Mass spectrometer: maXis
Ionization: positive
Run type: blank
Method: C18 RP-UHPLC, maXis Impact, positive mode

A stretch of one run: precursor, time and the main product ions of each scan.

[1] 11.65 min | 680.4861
m/z|Abund
439.204|14
440.212|4
495.271|86
496.275|25
551.334|100
552.338|40
553.338|6
607.397|100
608.401|37
609.405|7
663.460|63
664.463|30
665.461|7
677.412|18
678.419|11

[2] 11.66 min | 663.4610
m/z|Abund
87.045|24
117.091|12
158.966|6
175.138|8
203.130|12
226.954|6
311.299|13
341.204|6
383.147|11
439.210|27
440.218|6
475.289|5
495.271|100
496.278|19
533.336|5
551.333|65
552.332|22
553.333|5
607.396|31
608.406|14
661.478|6
663.459|28

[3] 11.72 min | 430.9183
m/z|Abund
90.978|67
158.966|100
226.953|28
428.312|20
429.286|51

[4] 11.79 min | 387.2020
m/z|Abund
283.158|7
284.298|5
341.196|21
385.263|20
387.202|100

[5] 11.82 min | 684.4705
m/z|Abund
81.032|12
87.044|100
117.091|13
145.086|14
157.127|12
175.135|21
200.120|23
203.130|38
216.926|15
226.955|12
229.144|10
258.167|9
261.178|18
341.198|11
356.226|9
415.235|9
417.249|20
423.267|8
530.347|8
533.337|19
649.411|14
681.447|9

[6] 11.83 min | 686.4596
m/z|Abund
81.032|6
87.045|24
117.091|3
145.086|4
157.125|4
200.124|2
203.132|8
229.149|4
258.164|3
261.173|4
287.188|2
359.209|3
475.289|3
481.313|4
533.334|3
539.352|4
649.423|4
670.791|4
671.460|3
683.461|3
684.455|6
686.457|100

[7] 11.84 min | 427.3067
m/z|Abund
89.058|5
90.977|41
158.965|42
226.954|23
425.363|5
427.306|100

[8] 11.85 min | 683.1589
m/z|Abund
87.045|100
115.075|9
117.093|13
175.136|14
200.124|32
203.130|37
226.955|13
229.147|12
233.176|11
258.165|14
261.174|11
341.200|11
417.256|14
452.292|9
481.310|11
495.275|13
533.338|12
551.341|10
591.379|11
607.403|16
663.453|13
670.797|10

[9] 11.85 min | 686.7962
m/z|Abund
87.045|36
157.124|9
175.136|5
200.124|11
203.131|14
226.957|5
261.172|4
319.217|5
341.197|5
356.221|4
359.207|5
399.239|8
417.250|5
481.317|5
533.329|6
649.399|5
655.430|5
670.794|7
671.128|7
683.960|5
684.452|5
686.793|100

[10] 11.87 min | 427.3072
m/z|Abund
90.978|34
158.966|34
162.996|5
226.953|11
294.937|5
427.306|100

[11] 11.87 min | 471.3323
m/z|Abund
469.305|5
471.332|100

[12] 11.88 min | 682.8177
m/z|Abund
81.033|14
87.045|100
117.093|16
145.086|14
200.124|20
203.130|58
216.929|15
226.952|16
229.147|17
261.171|13
319.217|11
341.194|12
359.216|12
417.249|22
452.298|13
475.291|12
495.268|21
539.861|10
551.336|16
607.396|14
649.425|12
663.461|23

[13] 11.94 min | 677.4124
m/z|Abund
87.040|5
90.977|5
158.963|5
200.953|4
495.271|8
551.333|9
607.399|5
631.410|10
663.453|5
675.455|15
677.411|100

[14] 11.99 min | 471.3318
m/z|Abund
132.988|5
135.003|4
158.966|5
427.283|4
471.332|100

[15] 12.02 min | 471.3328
m/z|Abund
90.978|5
132.988|5
135.002|10
158.965|8
469.312|5
471.332|100

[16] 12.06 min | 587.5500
m/z|Abund
90.977|4
158.965|4
249.915|3
587.552|100

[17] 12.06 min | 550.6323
m/z|Abund
90.977|7
158.965|4
218.923|3
226.952|4
547.347|3
550.631|100

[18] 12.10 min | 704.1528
m/z|Abund
81.030|15
87.045|76
90.977|12
117.092|16
145.086|9
158.967|9
175.131|7
200.123|20
203.131|22
216.926|15
226.953|100
229.140|8
255.157|9
258.167|9
261.172|11
294.941|11
319.206|9
341.199|8
362.926|11
475.291|11
690.129|9
690.476|10

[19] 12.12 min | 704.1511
m/z|Abund
87.044|76
88.048|11
90.976|14
117.089|23
145.087|10
157.125|10
158.965|39
200.125|24
203.131|46
216.926|25
226.953|100
229.144|14
233.174|10
261.173|19
294.942|15
319.218|17
341.198|13
362.928|22
371.240|10
475.292|12
533.335|12
690.141|10

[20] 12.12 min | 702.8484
m/z|Abund
81.033|10
87.045|100
90.976|16
117.092|18
157.123|10
158.966|35
175.136|11
200.124|21
203.130|32
216.922|23
218.921|10
226.952|75
229.144|11
233.177|14
341.196|10
359.205|9
362.928|25
417.247|19
423.265|17
533.337|12
649.418|11
699.461|13

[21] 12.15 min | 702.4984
m/z|Abund
87.045|63
88.052|8
157.124|10
158.965|28
175.137|9
200.122|10
203.129|24
216.925|28
218.918|12
226.952|100
229.144|8
261.170|17
294.944|8
319.216|7
362.930|8
417.251|10
475.296|9
649.420|8
690.130|16
698.955|26
699.466|12
700.477|7
